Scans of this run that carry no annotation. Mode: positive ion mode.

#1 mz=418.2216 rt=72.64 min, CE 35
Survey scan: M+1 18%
262.9864 → 3
267.0583 → 5
281.1028 → 10
300.3739 → 2
369.0992 → 6
387.1325 → 100
390.2443 → 6
399.7007 → 5
400.3572 → 6
401.3697 → 4

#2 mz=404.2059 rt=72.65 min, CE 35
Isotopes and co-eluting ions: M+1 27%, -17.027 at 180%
211.2004 → 3
274.2360 → 4
375.2990 → 4
386.4695 → 26
387.1635 → 100

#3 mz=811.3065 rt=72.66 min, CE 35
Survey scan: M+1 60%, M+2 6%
249.1333 → 14
378.4131 → 11
407.3049 → 11
425.4291 → 14
455.4307 → 21
499.9751 → 14
516.4929 → 28
533.4606 → 23
534.4359 → 41
535.0822 → 11
552.9250 → 13
553.6111 → 14
587.5071 → 17
612.5164 → 11
639.5274 → 11
684.3082 → 17
699.3666 → 27
708.3494 → 15
744.3959 → 11
751.0411 → 13
767.5527 → 17
775.5422 → 33
777.1663 → 14
778.5367 → 52
779.4970 → 28
792.3244 → 100
792.9550 → 45
793.5784 → 25

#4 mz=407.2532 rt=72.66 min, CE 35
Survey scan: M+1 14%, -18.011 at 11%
196.1038 → 2
260.2129 → 9
261.2347 → 4
278.3358 → 4
326.3138 → 8
343.2999 → 3
344.2974 → 2
347.3273 → 4
354.3908 → 4
361.3524 → 4
362.3590 → 2
371.3297 → 100
372.2909 → 38
379.4135 → 2
389.2748 → 65
390.2947 → 43

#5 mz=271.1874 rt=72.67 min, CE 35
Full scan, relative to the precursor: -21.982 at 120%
76.8749 → 4
95.0102 → 6
97.0637 → 4
120.8391 → 6
128.9734 → 3
143.0067 → 8
145.0285 → 6
146.9810 → 5
153.0327 → 18
169.1531 → 7
172.9113 → 3
175.0287 → 6
181.1911 → 5
193.0114 → 3
197.1293 → 8
203.1405 → 14
211.0475 → 17
214.9967 → 6
217.0616 → 4
223.0782 → 7
225.1021 → 16
229.1859 → 17
230.0332 → 4
235.2024 → 16
239.1858 → 3
243.1796 → 13
253.1378 → 100
254.0379 → 3

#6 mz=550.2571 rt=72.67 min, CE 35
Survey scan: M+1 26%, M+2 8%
308.1012 → 2
403.3022 → 100
404.2740 → 75
421.1501 → 12
422.2637 → 6
475.2758 → 6
476.3564 → 8
532.4012 → 3
533.3323 → 5

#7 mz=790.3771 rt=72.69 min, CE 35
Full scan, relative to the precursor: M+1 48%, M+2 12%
338.3651 → 8
341.0702 → 11
382.3476 → 7
445.4339 → 17
454.7043 → 11
455.6762 → 6
461.9995 → 16
470.4606 → 8
530.5688 → 9
544.2545 → 15
558.4958 → 6
588.3776 → 6
613.5432 → 18
624.5108 → 8
639.7880 → 13
643.4792 → 6
699.7377 → 10
700.4200 → 8
715.2757 → 8
744.6522 → 26
745.8470 → 10
754.1864 → 18
761.9854 → 7
767.6646 → 18
772.2968 → 100
773.2233 → 22
775.5881 → 12
781.5540 → 9

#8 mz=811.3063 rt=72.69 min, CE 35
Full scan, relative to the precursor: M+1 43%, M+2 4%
387.3297 → 13
397.2402 → 10
407.2892 → 15
455.4799 → 13
456.3212 → 26
477.5076 → 14
502.5402 → 11
516.5596 → 24
533.4886 → 20
534.5140 → 28
535.6843 → 21
552.2442 → 48
553.3062 → 18
639.9913 → 13
656.6097 → 10
699.6378 → 10
722.6530 → 11
746.2960 → 12
760.7429 → 9
765.0285 → 14
767.6237 → 12
774.4114 → 13
775.6597 → 20
778.6678 → 37
779.6387 → 21
792.4265 → 100
793.3378 → 44
794.0328 → 21

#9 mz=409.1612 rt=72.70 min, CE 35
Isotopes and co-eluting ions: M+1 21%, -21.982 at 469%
196.0966 → 2
260.2240 → 3
261.2981 → 9
262.3083 → 3
279.3242 → 4
289.2758 → 15
327.2982 → 5
344.3690 → 3
345.3271 → 2
349.1819 → 4
362.3480 → 2
363.3374 → 2
372.3451 → 100
373.2877 → 52
374.3121 → 7
390.2896 → 87
391.2751 → 66
392.3643 → 10

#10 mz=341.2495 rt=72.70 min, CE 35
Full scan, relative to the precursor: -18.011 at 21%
109.0845 → 2
120.9865 → 3
135.0856 → 4
161.0113 → 2
217.0727 → 2
247.2332 → 6
299.2099 → 2
305.3197 → 2
323.2458 → 100

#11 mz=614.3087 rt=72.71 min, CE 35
277.2631 → 40
381.1995 → 27
434.0747 → 27
449.0562 → 27
451.2377 → 46
474.2842 → 38
485.4495 → 54
488.3491 → 37
493.9939 → 23
517.6791 → 31
539.5142 → 40
550.1606 → 52
553.2526 → 50
554.1392 → 28
561.3843 → 24
567.4716 → 30
568.5150 → 25
572.8986 → 23
575.8120 → 31
577.0200 → 42
581.4807 → 26
582.3550 → 67
583.2386 → 35
590.2783 → 49
595.4163 → 100
596.2447 → 84
597.4615 → 53
605.6700 → 29

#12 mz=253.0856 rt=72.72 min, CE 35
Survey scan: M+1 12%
107.0354 → 3
128.9590 → 9
133.0756 → 3
150.9878 → 100
152.0341 → 6
167.0464 → 8
169.1858 → 5
177.0521 → 2
179.1710 → 6
195.1197 → 3
197.1550 → 3
217.1547 → 3
225.1408 → 16
235.1218 → 26
236.1074 → 4
238.0927 → 18

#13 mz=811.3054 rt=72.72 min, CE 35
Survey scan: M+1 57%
251.0903 → 12
295.2288 → 11
337.2882 → 13
353.2513 → 12
354.3098 → 16
396.8700 → 13
445.0894 → 11
456.5035 → 11
500.3798 → 12
533.5363 → 58
534.5169 → 70
535.4869 → 20
551.4297 → 38
552.5556 → 46
588.6946 → 20
607.4660 → 15
621.3973 → 14
640.4770 → 19
656.5435 → 12
663.0882 → 11
682.6277 → 14
691.2911 → 16
776.6766 → 20
778.5333 → 46
779.6511 → 28
788.3076 → 10
792.4418 → 100
793.5767 → 65

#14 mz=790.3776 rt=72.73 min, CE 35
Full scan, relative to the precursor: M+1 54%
249.1855 → 14
303.2068 → 13
311.9383 → 12
426.1548 → 13
428.3476 → 15
434.7069 → 14
464.9402 → 20
530.3427 → 12
544.2224 → 12
579.3582 → 10
605.2405 → 11
638.4565 → 16
657.4355 → 13
660.8920 → 14
661.7062 → 16
680.0312 → 17
701.9721 → 13
703.7976 → 11
707.5061 → 16
716.0418 → 23
747.5696 → 11
751.6663 → 14
752.5339 → 12
753.4615 → 25
758.4054 → 10
771.7117 → 27
772.3991 → 100
773.6265 → 30

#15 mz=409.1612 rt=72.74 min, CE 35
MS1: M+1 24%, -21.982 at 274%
260.2576 → 2
261.2546 → 10
262.2563 → 4
279.1156 → 3
289.2366 → 12
344.1848 → 3
345.3242 → 2
349.3610 → 2
351.2498 → 2
355.3087 → 4
362.3326 → 3
363.4446 → 4
372.2893 → 100
373.2833 → 43
374.3177 → 5
390.2949 → 92
391.2691 → 71
392.3717 → 8

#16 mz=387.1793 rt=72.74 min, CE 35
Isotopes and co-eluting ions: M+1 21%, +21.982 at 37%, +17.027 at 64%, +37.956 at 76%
118.9400 → 18
119.9566 → 14
127.0008 → 32
128.0217 → 7
144.9069 → 12
224.1906 → 7
233.0096 → 7
234.0777 → 16
245.0168 → 8
246.0665 → 14
258.3100 → 9
263.1344 → 38
264.0338 → 22
265.2550 → 15
266.1019 → 26
281.0562 → 38
282.1607 → 43
296.2964 → 100
324.1306 → 7
341.8408 → 10
343.7242 → 8
347.0031 → 8
355.2009 → 56
359.3318 → 9
369.3887 → 33
370.2053 → 62
371.1782 → 10
379.0078 → 12

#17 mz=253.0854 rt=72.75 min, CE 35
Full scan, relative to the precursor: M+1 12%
102.9580 → 4
128.9984 → 14
150.9992 → 100
152.0671 → 7
165.0563 → 3
169.0676 → 5
179.1081 → 4
185.1270 → 4
194.2391 → 2
197.1010 → 5
212.0605 → 2
225.1401 → 8
231.9127 → 3
234.1537 → 2
235.2041 → 8
238.1588 → 20
238.9537 → 2

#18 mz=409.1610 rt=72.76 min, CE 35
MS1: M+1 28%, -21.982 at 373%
260.2918 → 3
261.2275 → 7
262.2720 → 2
279.2604 → 3
289.1285 → 11
327.3680 → 5
344.3578 → 3
348.3716 → 2
355.2203 → 4
362.2580 → 4
363.4218 → 2
371.2716 → 3
372.3417 → 100
373.3157 → 49
374.3776 → 5
377.3541 → 3
380.3612 → 3
390.2791 → 89
391.2661 → 58
392.3093 → 9
400.3671 → 2

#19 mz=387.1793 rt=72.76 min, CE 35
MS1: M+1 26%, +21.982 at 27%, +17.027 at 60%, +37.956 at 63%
118.9793 → 60
120.0506 → 15
126.9621 → 46
128.0389 → 16
164.1877 → 10
203.1346 → 22
245.1880 → 10
263.1053 → 36
264.1000 → 49
265.2040 → 21
266.0424 → 15
281.0764 → 57
282.1851 → 78
286.2892 → 9
297.2315 → 30
306.2833 → 9
309.1308 → 16
317.7007 → 13
326.1206 → 12
327.3453 → 11
342.2226 → 31
345.2763 → 9
355.2259 → 100
360.1762 → 40
361.0772 → 12
369.4260 → 56
370.3102 → 87
371.3057 → 29

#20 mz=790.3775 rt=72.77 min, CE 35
311.1071 → 6
362.8710 → 4
371.1755 → 9
383.3854 → 8
457.1692 → 5
483.5204 → 10
512.4984 → 4
602.6433 → 4
603.4826 → 7
633.0433 → 7
642.9984 → 5
648.4479 → 6
656.8325 → 5
661.5547 → 22
681.2009 → 8
704.4804 → 4
709.0782 → 16
727.5572 → 8
730.6514 → 4
744.4322 → 17
754.5987 → 6
756.0271 → 9
757.7920 → 4
764.9099 → 14
767.0981 → 57
772.1638 → 100
773.1062 → 9
774.8436 → 10

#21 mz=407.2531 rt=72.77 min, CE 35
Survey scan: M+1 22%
130.0314 → 3
196.1782 → 3
227.1672 → 2
260.2059 → 11
261.2903 → 6
278.2569 → 5
326.2487 → 7
327.4036 → 3
343.3163 → 3
344.3311 → 4
347.2991 → 3
354.3116 → 4
361.3181 → 3
362.3560 → 4
371.3200 → 100
372.3166 → 70
373.3311 → 12
379.3237 → 3
389.2762 → 77
390.2998 → 76
391.3876 → 16

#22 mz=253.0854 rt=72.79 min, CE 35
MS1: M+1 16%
103.1028 → 4
123.0015 → 4
128.9864 → 13
150.9670 → 100
152.0735 → 11
153.9653 → 2
166.9242 → 5
169.1990 → 2
178.9855 → 3
185.0818 → 4
197.1391 → 6
225.0897 → 8
235.1163 → 9
238.0654 → 20
239.1078 → 4

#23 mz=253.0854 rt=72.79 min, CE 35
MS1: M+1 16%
129.0155 → 9
150.9825 → 100
151.9865 → 13
179.0626 → 3
185.1402 → 3
197.1461 → 4
225.1127 → 9
238.1868 → 20
239.1069 → 6

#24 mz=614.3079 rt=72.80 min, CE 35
249.2347 → 25
279.2898 → 14
333.1713 → 12
353.3190 → 15
372.9571 → 18
382.3565 → 23
439.4046 → 18
467.3682 → 27
516.8652 → 27
517.8396 → 12
523.9347 → 14
525.6754 → 15
530.5062 → 15
531.3232 → 17
533.5821 → 14
539.5036 → 12
552.3426 → 23
553.3676 → 23
560.8804 → 15
564.0298 → 12
567.8721 → 19
569.5645 → 19
575.7210 → 12
578.4045 → 15
581.4865 → 15
595.4072 → 100
596.4160 → 85
604.6506 → 15

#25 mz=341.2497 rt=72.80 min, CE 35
121.0719 → 4
135.0523 → 5
161.0634 → 3
217.1607 → 3
231.1154 → 3
245.1332 → 2
247.3083 → 5
305.2586 → 3
323.2805 → 100
324.1883 → 2

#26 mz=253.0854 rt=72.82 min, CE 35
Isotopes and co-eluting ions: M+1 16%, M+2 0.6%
103.0115 → 3
129.0757 → 8
151.0146 → 100
152.0556 → 10
185.0396 → 3
197.1658 → 5
225.1057 → 12
238.0440 → 18

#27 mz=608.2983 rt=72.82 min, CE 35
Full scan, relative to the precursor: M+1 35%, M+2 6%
403.2625 → 100
421.1823 → 4
533.3207 → 3

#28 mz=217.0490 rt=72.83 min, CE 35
116.9797 → 2
145.0735 → 2
161.0956 → 3
173.0012 → 17
189.0732 → 10
199.1174 → 2
201.9732 → 100

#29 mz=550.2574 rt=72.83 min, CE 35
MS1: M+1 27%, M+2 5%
403.3091 → 100
404.2962 → 64
421.2452 → 10
422.1886 → 5
475.2847 → 7
476.4097 → 7
520.4003 → 4
524.4050 → 3
532.4276 → 4
533.4382 → 3

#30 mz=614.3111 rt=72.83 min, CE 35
277.1667 → 13
355.4019 → 25
364.3398 → 11
380.9235 → 22
382.0150 → 38
392.1274 → 12
423.2020 → 12
443.4187 → 15
449.4989 → 10
452.2020 → 28
466.5328 → 14
472.7081 → 12
511.3649 → 11
533.1874 → 10
541.4669 → 11
553.2318 → 23
554.3667 → 16
555.5212 → 11
562.3353 → 17
564.3874 → 22
567.3982 → 14
568.4086 → 17
569.5012 → 13
595.4230 → 100
596.4726 → 93
597.4672 → 45
600.2739 → 11
605.4465 → 42

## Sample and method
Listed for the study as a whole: Petroselinum crispum, blank sample
Mass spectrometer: LTQ-FT (Thermo Fisher Scientific)
Run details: treatment: cultivation shelf grown; tissue: root; organism: Petroselinum crispum; cultivar: Paramount
Title: LC-MS analysis of parsley
